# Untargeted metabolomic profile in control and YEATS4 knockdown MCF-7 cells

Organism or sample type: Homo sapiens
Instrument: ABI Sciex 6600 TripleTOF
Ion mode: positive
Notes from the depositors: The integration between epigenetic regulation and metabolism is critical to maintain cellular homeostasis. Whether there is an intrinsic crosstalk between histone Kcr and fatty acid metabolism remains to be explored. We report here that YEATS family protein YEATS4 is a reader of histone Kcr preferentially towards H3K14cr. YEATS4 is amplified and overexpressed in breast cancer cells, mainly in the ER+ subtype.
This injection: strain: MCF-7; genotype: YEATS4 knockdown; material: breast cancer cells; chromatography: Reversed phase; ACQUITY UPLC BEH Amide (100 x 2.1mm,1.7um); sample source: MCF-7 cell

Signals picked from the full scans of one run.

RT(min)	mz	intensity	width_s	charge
8.20	857.285	1.7e3	3	3
8.20	715.816	1.6e3	6	-
8.21	883.520	1.1e4	5	-
8.21	736.271	9.2e3	5	3
8.21	736.099	8.6e3	5	3
8.21	887.718	8.0e3	4	-
8.21	1103.900	7.7e3	4	1
8.21	1103.651	6.9e3	4	2
8.21	998.144	5.8e3	5	-
8.21	887.519	5.1e3	4	1
8.21	1104.398	4.9e3	4	-
8.21	888.117	4.3e3	4	-
8.21	883.925	4.0e3	4	-
8.21	1109.396	3.9e3	4	-
8.21	739.767	3.6e3	4	3
8.21	735.936	3.0e3	4	-
8.21	1103.400	3.0e3	3	-
8.21	1049.437	2.8e3	3	-
8.21	830.626	1.9e3	7	3
8.21	834.445	1.8e3	9	3
8.21	740.268	1.8e3	5	-
8.21	1001.340	1.7e3	5	1
8.21	224.084	1.5e3	6	-
8.22	1054.389	7.8e3	3	1
8.22	1032.407	4.1e3	3	-
8.22	712.252	2.3e3	8	-
8.22	568.896	1.7e3	3	-
8.22	796.254	1.7e3	3	-
8.22	796.056	1.7e3	3	-
8.22	1002.545	1.6e3	5	-
8.24	358.199	1.0e4	10	1
8.24	158.097	5.1e3	77	-
8.24	663.544	3.5e3	3	-
8.24	284.043	2.3e3	39	-
8.24	713.253	1.9e3	3	-
8.24	834.288	1.9e3	5	3
8.24	712.394	1.9e3	5	-
8.24	892.318	1.9e3	5	-
8.25	129.106	1.8e3	11	-
8.30	279.696	1.8e3	12	-
8.31	1170.470	8.1e3	2	1
8.31	1175.422	5.1e3	3	1
8.31	570.829	2.6e3	4	-
8.31	570.578	2.3e3	4	2
8.32	1095.136	2.0e3	3	-
8.32	401.158	1.8e3	63	1
8.32	1115.350	1.6e3	3	-
8.32	1115.952	1.6e3	3	-
8.33	128.074	3.2e3	57	-
8.34	364.218	5.5e3	3	2
8.35	886.374	2.9e3	3	-
8.39	70.067	3.9e3	81	-
8.39	298.109	2.1e3	22	-
8.39	910.093	1.9e3	2	-
8.39	819.285	1.6e3	2	-
8.39	909.983	1.6e3	2	-
8.40	124.091	1.0e4	95	-
8.40	250.103	3.6e3	56	-
8.40	347.896	3.3e3	10	3
8.40	487.232	2.9e3	5	1
8.40	425.061	1.8e3	30	-
8.40	426.064	1.7e3	58	-
8.40	521.340	4.6e3	12	2
8.43	671.030	4.3e3	3	3
8.47	373.259	3.1e3	7	1
8.47	403.216	1.9e3	10	1
8.49	260.207	1.1e4	6	1
8.49	273.665	2.3e3	4	2
8.52	72.082	5.7e3	8	-
8.52	955.341	2.8e3	5	-
8.52	1072.009	2.3e3	5	-
8.53	714.674	1.1e4	5	-
8.53	714.842	8.8e3	5	-
8.53	779.552	8.1e3	7	-
8.53	779.736	6.9e3	7	-
8.53	857.510	6.9e3	7	-
8.53	952.562	6.3e3	5	-
8.53	1071.507	5.4e3	5	-
8.53	715.006	4.5e3	5	-
8.53	857.709	4.2e3	6	-
8.53	952.899	4.2e3	5	-
8.53	716.589	3.8e3	6	-
8.53	955.005	3.7e3	5	-
8.53	1071.258	2.7e3	5	2
8.53	954.896	2.6e3	5	3
8.53	781.823	2.5e3	5	-
8.53	1074.004	1.6e3	5	2
8.53	715.175	1.6e3	5	-
8.53	1071.132	1.5e3	4	-
8.54	779.645	9.5e3	5	-
8.54	857.407	7.3e3	7	-
8.54	952.455	5.9e3	4	3
8.54	857.610	5.4e3	7	-
8.54	779.827	5.2e3	7	-
8.54	1071.634	5.1e3	5	-
8.54	1071.387	4.8e3	5	2
8.54	955.116	4.1e3	4	-
8.54	781.643	3.9e3	4	-
8.54	716.672	3.1e3	7	-
8.54	952.340	3.1e3	5	3
